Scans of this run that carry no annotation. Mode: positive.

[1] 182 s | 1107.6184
- 97.0651 / 37
- 123.0806 / 39
- 139.1108 / 99
- 149.0959 / 89
- 153.1281 / 51
- 163.1109 / 66
- 175.1094 / 34
- 203.1061 / 48
- 231.1780 / 45
- 433.2764 / 68
- 451.2830 / 52
- 469.2954 / 111
- 479.2791 / 37
- 497.2874 / 64
- 515.2999 / 999
- 516.3044 / 329
- 517.3080 / 33

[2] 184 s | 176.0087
- 69.9839 / 40
- 76.9973 / 58
- 77.9902 / 44
- 81.0153 / 60
- 86.0029 / 346
- 86.9924 / 153
- 94.9827 / 72
- 95.0077 / 999
- 96.0069 / 117
- 100.9326 / 35
- 104.0125 / 277
- 105.0014 / 35
- 106.9985 / 35
- 107.9916 / 52
- 116.0049 / 218
- 116.1533 / 37
- 116.9933 / 144
- 120.9625 / 34
- 125.1015 / 40
- 137.9282 / 47
- 146.0059 / 102

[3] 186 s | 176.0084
- 72.9888 / 39
- 86.0021 / 354
- 95.0085 / 999
- 95.9877 / 54
- 96.0070 / 48
- 97.0001 / 37
- 97.9959 / 44
- 101.0988 / 32
- 102.9548 / 67
- 104.0134 / 292
- 106.9986 / 76
- 109.9881 / 44
- 116.0050 / 322
- 117.0024 / 89
- 125.0088 / 93
- 136.9995 / 43
- 138.9996 / 45
- 139.0262 / 33
- 146.0049 / 67

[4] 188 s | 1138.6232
- 95.0492 / 170
- 111.0789 / 67
- 139.0661 / 59
- 149.0962 / 57
- 151.1086 / 59
- 159.1132 / 54
- 161.0945 / 162
- 175.1122 / 59
- 189.0862 / 64
- 191.1047 / 184
- 201.1267 / 57
- 207.1027 / 51
- 213.1161 / 54
- 225.1311 / 52
- 229.1221 / 60
- 243.1375 / 65
- 244.1402 / 73
- 261.1451 / 92
- 279.1666 / 52
- 297.1899 / 89
- 319.1868 / 52
- 327.1920 / 120
- 389.1900 / 53
- 447.2467 / 64
- 465.2661 / 190
- 466.2665 / 67
- 469.2545 / 125
- 483.2736 / 467
- 486.2537 / 80
- 497.2495 / 67
- 501.2818 / 999
- 502.2880 / 407
- 503.2807 / 58
- 523.2734 / 73
- 524.2811 / 65
- 578.3324 / 197

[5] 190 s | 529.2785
- 95.0470 / 35
- 95.0846 / 33
- 129.0738 / 42
- 140.0482 / 33
- 145.0999 / 43
- 157.1008 / 36
- 161.0960 / 62
- 161.1372 / 47
- 171.0854 / 32
- 171.1131 / 48
- 173.1324 / 37
- 185.0917 / 68
- 186.1000 / 59
- 187.0728 / 198
- 188.0901 / 50
- 191.9260 / 45
- 203.1418 / 38
- 205.0828 / 176
- 213.0876 / 35
- 223.0750 / 44
- 229.1594 / 32
- 231.1050 / 91
- 235.0752 / 38
- 251.1441 / 35
- 259.1527 / 34
- 295.1718 / 49
- 321.1950 / 34
- 469.1960 / 36
- 469.2581 / 999
- 470.2607 / 277
- 471.2538 / 43

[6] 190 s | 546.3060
- 95.0507 / 40
- 157.0986 / 34
- 187.0705 / 168
- 203.1425 / 35
- 205.0839 / 123
- 469.2582 / 999
- 470.2574 / 117

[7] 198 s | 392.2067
- 91.0508 / 45
- 122.0319 / 111
- 137.0594 / 999
- 137.1054 / 30
- 138.0633 / 159
- 151.0708 / 51
- 180.0760 / 36
- 189.0881 / 42
- 191.1005 / 38
- 239.1183 / 34
- 261.0844 / 60
- 266.1033 / 43
- 311.2163 / 38
- 313.1497 / 55
- 335.1262 / 33

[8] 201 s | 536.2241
- 103.0445 / 69
- 107.0487 / 411
- 108.0482 / 84
- 143.0952 / 84
- 150.0640 / 80
- 151.8952 / 70
- 163.0744 / 999
- 164.0848 / 353
- 165.0858 / 65
- 188.0121 / 84
- 206.0244 / 316
- 223.0260 / 102
- 224.0363 / 383
- 225.0916 / 86
- 229.0404 / 63
- 238.0433 / 108
- 239.0625 / 155
- 242.0476 / 426
- 243.0432 / 125
- 273.0658 / 65
- 282.0979 / 82
- 327.1666 / 138
- 346.1402 / 174
- 351.0851 / 100
- 355.1349 / 158
- 357.1700 / 117
- 364.1529 / 216
- 369.0949 / 109
- 383.0858 / 108
- 383.1179 / 105
- 384.1258 / 67
- 386.1066 / 296
- 401.1276 / 240
- 415.1205 / 78
- 528.1929 / 74
- 532.1692 / 67

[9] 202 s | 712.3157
- 186.0643 / 117
- 367.1513 / 999
- 368.1550 / 306

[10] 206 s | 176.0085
- 77.0001 / 35
- 86.0031 / 306
- 86.9975 / 55
- 95.0084 / 999
- 104.0132 / 358
- 116.0059 / 282
- 117.9988 / 32
- 119.8902 / 42
- 125.0101 / 33
- 146.0116 / 113
- 147.0059 / 31

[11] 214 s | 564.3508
- 95.0494 / 72
- 97.0611 / 68
- 107.0848 / 53
- 111.0804 / 54
- 123.0799 / 46
- 133.1005 / 40
- 135.0791 / 47
- 137.0942 / 59
- 139.0751 / 58
- 143.0827 / 39
- 145.1002 / 53
- 147.0798 / 34
- 161.0962 / 237
- 163.1102 / 49
- 165.0897 / 32
- 183.1124 / 34
- 191.1083 / 33
- 203.1411 / 39
- 211.1470 / 51
- 213.1305 / 38
- 219.1362 / 34
- 239.1413 / 34
- 299.2003 / 101
- 300.2024 / 40
- 315.1922 / 32
- 325.1767 / 35
- 325.2173 / 31
- 341.2078 / 63
- 343.1905 / 43
- 419.2554 / 145
- 437.2171 / 53
- 437.2679 / 999
- 438.2725 / 302
- 455.2772 / 466
- 456.2782 / 127

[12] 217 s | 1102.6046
- 107.0839 / 45
- 111.0789 / 90
- 113.0980 / 40
- 123.0777 / 53
- 139.0748 / 194
- 161.0948 / 44
- 165.0913 / 66
- 211.1167 / 40
- 219.1004 / 51
- 221.1270 / 36
- 225.1696 / 53
- 255.1434 / 34
- 271.1695 / 54
- 301.1817 / 37
- 325.1920 / 43
- 341.2119 / 42
- 342.2191 / 54
- 343.1855 / 83
- 344.1896 / 48
- 353.1759 / 36
- 354.1710 / 34
- 369.2099 / 62
- 371.1913 / 52
- 389.1907 / 41
- 437.2623 / 82
- 447.2478 / 49
- 455.2756 / 38
- 465.2623 / 371
- 466.2663 / 76
- 483.2710 / 999
- 484.2761 / 312
- 485.2721 / 65
- 560.1010 / 39
- 560.3135 / 98
- 561.3359 / 36
- 822.8304 / 36

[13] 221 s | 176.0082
- 74.8899 / 59
- 76.9979 / 121
- 86.0035 / 746
- 86.9926 / 195
- 89.0378 / 60
- 95.0077 / 999
- 95.9858 / 69
- 96.0030 / 50
- 104.0139 / 131
- 106.0105 / 48
- 107.0010 / 49
- 116.0067 / 412
- 120.9900 / 50
- 125.0122 / 46
- 146.0052 / 51

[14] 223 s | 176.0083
- 72.9900 / 40
- 77.0011 / 146
- 77.9860 / 92
- 78.9864 / 38
- 86.0019 / 359
- 95.0086 / 999
- 95.9958 / 105
- 104.0136 / 667
- 106.9980 / 50
- 116.0047 / 228
- 125.0093 / 119
- 129.0089 / 47
- 146.0030 / 44
- 156.9804 / 52

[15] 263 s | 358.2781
- 79.0201 / 999
- 80.0195 / 127
- 80.0623 / 47
- 81.0187 / 91
- 81.0728 / 76
- 95.0853 / 420
- 100.0760 / 124
- 105.0708 / 73
- 123.1152 / 219
- 125.0967 / 62
- 127.1140 / 69
- 128.1049 / 71
- 151.0558 / 129
- 153.1284 / 53
- 165.1195 / 77
- 175.1507 / 112
- 179.1764 / 81
- 217.1975 / 76
- 245.2293 / 84
- 263.2473 / 320
- 264.2333 / 69
- 280.2649 / 97
- 317.2152 / 84

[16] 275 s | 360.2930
- 79.0211 / 999
- 83.0841 / 33
- 86.0611 / 82
- 95.0848 / 37
- 97.0679 / 34
- 97.1017 / 109
- 111.0795 / 48
- 114.0965 / 70
- 123.1157 / 98
- 135.1148 / 107
- 137.1354 / 54
- 139.1476 / 37
- 153.1298 / 30
- 177.1636 / 33
- 247.2421 / 63
- 248.2415 / 31
- 265.2528 / 82
- 282.2801 / 470

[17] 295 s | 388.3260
- 72.0447 / 53
- 79.0202 / 999
- 79.0524 / 30
- 81.0695 / 83
- 83.0839 / 83
- 85.0980 / 41
- 93.0702 / 33
- 95.0849 / 151
- 97.1031 / 57
- 100.0725 / 65
- 107.0852 / 30
- 109.0914 / 33
- 121.0967 / 48
- 128.1087 / 70
- 135.1136 / 35
- 139.1574 / 31
- 149.1262 / 30
- 155.1427 / 30
- 156.1409 / 46
- 207.2124 / 56
- 223.2059 / 107
- 240.2327 / 31
- 271.1222 / 38
- 275.2695 / 172
- 283.0468 / 31
- 293.2853 / 240
- 310.2786 / 133
- 310.3112 / 475
- 311.3200 / 98

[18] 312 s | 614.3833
- 105.0331 / 999
- 145.0186 / 128
- 149.0209 / 363
- 157.0132 / 150
- 161.0110 / 254
- 196.9726 / 431
- 198.9721 / 214
- 203.9955 / 120
- 205.1969 / 108
- 206.9659 / 138
- 206.9947 / 196
- 214.9859 / 559
- 216.9836 / 129
- 233.0083 / 109
- 237.0183 / 128
- 239.0082 / 112
- 247.0249 / 163
- 249.0401 / 127
- 263.0546 / 241
- 267.0528 / 118
- 275.0278 / 138
- 283.0606 / 115
- 291.0814 / 187
- 300.9948 / 259
- 319.0091 / 383
- 321.0074 / 124
- 326.9765 / 146
- 337.0188 / 307
- 344.9886 / 721
- 346.9823 / 106
- 406.9922 / 112
- 457.1126 / 460
- 458.1250 / 116
- 569.2410 / 765
- 570.2378 / 263
- 571.2423 / 368

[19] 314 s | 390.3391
- 71.0863 / 35
- 74.0615 / 99
- 79.0213 / 356
- 80.0200 / 42
- 81.0674 / 31
- 85.0652 / 33
- 93.0356 / 37
- 111.1138 / 39
- 114.0834 / 40
- 121.0286 / 218
- 128.1021 / 43
- 149.0228 / 618
- 153.9633 / 37
- 228.0657 / 62
- 231.0213 / 39
- 302.2479 / 50
- 312.3260 / 999
- 313.3292 / 230
- 350.8527 / 49

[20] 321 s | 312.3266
- 100.0764 / 78
- 111.0822 / 72
- 114.1041 / 115
- 116.1037 / 147
- 117.9676 / 49
- 193.0823 / 113
- 204.0722 / 48
- 283.0636 / 39
- 312.3244 / 999

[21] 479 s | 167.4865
- 78.0159 / 84
- 84.0113 / 59
- 90.9476 / 57
- 93.0163 / 113
- 95.0177 / 71
- 99.9992 / 999
- 101.0022 / 183
- 101.9772 / 99
- 101.9990 / 837
- 102.9700 / 38
- 107.9891 / 129
- 108.0179 / 221
- 109.0081 / 657
- 109.0952 / 82
- 110.8658 / 57
- 111.0047 / 495
- 112.0049 / 137
- 119.0064 / 52
- 121.9831 / 57
- 129.0135 / 66
- 131.0048 / 124
- 137.0090 / 114
- 138.9922 / 68
- 153.9605 / 84

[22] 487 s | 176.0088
- 76.9957 / 277
- 80.0134 / 41
- 86.0016 / 515
- 86.0594 / 40
- 86.9905 / 80
- 90.1131 / 36
- 90.9847 / 81
- 94.8548 / 45
- 95.0070 / 999
- 95.0542 / 55
- 104.0128 / 630
- 104.9936 / 48
- 106.9970 / 131
- 107.9818 / 48
- 108.9845 / 48
- 116.0064 / 326
- 117.0025 / 34
- 125.0081 / 77
- 136.9966 / 105
- 146.0049 / 184

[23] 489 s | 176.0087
- 72.9906 / 66
- 76.9974 / 176
- 77.9953 / 70
- 86.0020 / 499
- 86.9953 / 101
- 87.9252 / 48
- 94.8859 / 51
- 95.0072 / 999
- 95.1134 / 56
- 95.1263 / 86
- 95.9978 / 199
- 104.0127 / 475
- 107.0006 / 73
- 108.9956 / 52
- 116.0058 / 299
- 117.0031 / 59
- 118.9899 / 54
- 125.0101 / 176
- 129.0050 / 72
- 136.9972 / 52
- 146.0092 / 87
- 147.0007 / 66

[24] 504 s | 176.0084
- 76.9932 / 83
- 86.0025 / 525
- 86.9911 / 220
- 87.9272 / 99
- 87.9993 / 52
- 88.9003 / 67
- 95.0088 / 999
- 104.0120 / 232
- 107.0008 / 158
- 108.0100 / 147
- 116.0049 / 299
- 125.0087 / 231
- 125.0655 / 77
- 137.0042 / 108
- 142.9696 / 80
- 146.0093 / 135
- 147.0043 / 88

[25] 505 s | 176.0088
- 76.9974 / 37
- 77.9854 / 67
- 81.9960 / 44
- 85.9541 / 53
- 86.0033 / 330
- 95.0092 / 999
- 95.9984 / 116
- 97.0005 / 37
- 104.0145 / 279
- 105.0004 / 33
- 109.9801 / 61
- 116.0037 / 135
- 118.9920 / 35
- 125.0086 / 58

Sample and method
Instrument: Maxis II HD Bruker q-TOF
Study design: A spectral library of natural product standards from the NIH NGC collection, analysed by untargeted LC-MS/MS in positive ionization mode. Each run is a pooled well of pure compounds from a 96-well plate, so there are no experimental groups to compare.
Sample: run type: standard; material: 4-[1-hydroxy-2-[2-methoxy-4-[(E)-prop-1-enyl]phenoxy]propyl]-2-methoxyphenol
Dataset: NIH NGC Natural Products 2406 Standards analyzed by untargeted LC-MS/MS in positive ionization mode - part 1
